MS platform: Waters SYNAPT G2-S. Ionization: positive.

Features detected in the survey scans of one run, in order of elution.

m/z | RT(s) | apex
296.2944 | 300 | 2.5e3
241.2355 | 300 | 2.3e3
530.3035 | 300 | 1.5e3
503.1064 | 300 | 1.1e3
536.3139 | 300 | 1.1e3
212.1072 | 300 | 1.0e3
538.3849 | 300 | 1.0e3
572.3682 | 300 | 9.5e2
431.2759 | 304 | 6.0e3
391.2835 | 304 | 4.6e3
574.3504 | 304 | 4.5e3
563.2639 | 304 | 3.8e3
632.4038 | 304 | 3.5e3
808.5759 | 304 | 1.7e3
243.9439 | 304 | 1.6e3
503.3002 | 304 | 1.5e3
161.1331 | 304 | 1.5e3
298.1140 | 304 | 1.4e3
357.2715 | 304 | 1.3e3
480.3376 | 304 | 9.5e2
185.0768 | 304 | 8.7e2
195.1135 | 308 | 5.6e3
152.0577 | 308 | 5.0e3
173.0712 | 308 | 4.0e3
139.0985 | 308 | 3.9e3
502.3282 | 308 | 3.7e3
510.3535 | 308 | 3.5e3
786.5988 | 308 | 3.5e3
526.3184 | 308 | 3.2e3
113.0350 | 308 | 2.9e3
347.1848 | 308 | 2.4e3
149.0460 | 308 | 2.4e3
429.0876 | 308 | 2.0e3
122.0720 | 308 | 1.8e3
159.1174 | 308 | 1.7e3
608.3828 | 308 | 1.3e3
356.0704 | 308 | 1.3e3
834.5953 | 308 | 1.2e3
230.1397 | 308 | 1.2e3
363.2153 | 308 | 1.2e3
612.2968 | 308 | 1.2e3
507.3637 | 308 | 1.2e3
206.1178 | 308 | 1.1e3
135.0308 | 308 | 1.1e3
415.2532 | 308 | 1.1e3
254.1174 | 308 | 9.3e2
282.0504 | 308 | 7.2e2
209.1537 | 312 | 6.8e3
315.1339 | 312 | 5.5e3
297.1234 | 312 | 5.0e3
399.1267 | 312 | 4.6e3
760.5795 | 312 | 3.4e3
353.2466 | 312 | 3.3e3
248.1507 | 312 | 2.7e3
243.0879 | 312 | 2.7e3
310.2004 | 312 | 2.5e3
631.3452 | 312 | 2.3e3
165.0658 | 312 | 2.1e3
551.5015 | 312 | 2.1e3
252.1716 | 312 | 1.9e3
371.2575 | 312 | 1.8e3
297.2176 | 312 | 1.7e3
314.1495 | 312 | 1.6e3
181.1701 | 312 | 1.6e3
385.1731 | 312 | 1.5e3
664.4550 | 312 | 1.5e3
578.2869 | 312 | 1.5e3
427.3888 | 312 | 1.5e3
277.1772 | 312 | 1.5e3
327.2008 | 312 | 1.4e3
512.3343 | 312 | 1.4e3
328.2110 | 312 | 1.4e3
226.1445 | 312 | 1.3e3
173.1323 | 312 | 1.2e3
230.0952 | 312 | 1.1e3
416.3015 | 312 | 1.0e3
186.1054 | 312 | 1.0e3
269.2668 | 312 | 1.0e3
294.2066 | 312 | 1.0e3
652.4100 | 312 | 9.9e2
119.0867 | 312 | 9.7e2
413.3048 | 312 | 9.4e2
204.1128 | 312 | 9.4e2
111.0558 | 312 | 9.1e2
357.0672 | 312 | 7.5e2
173.0929 | 317 | 3.6e3
401.1670 | 317 | 2.8e3
666.3814 | 317 | 2.4e3
308.1854 | 317 | 2.2e3
183.1140 | 317 | 1.7e3
163.1094 | 317 | 1.2e3
608.2349 | 321 | 5.8e3
246.1815 | 321 | 5.6e3
796.5218 | 321 | 5.5e3
385.2731 | 321 | 5.0e3
761.2183 | 321 | 4.5e3
330.2280 | 321 | 3.2e3
258.1701 | 321 | 1.5e3
133.0864 | 321 | 1.4e3
371.3265 | 321 | 1.4e3
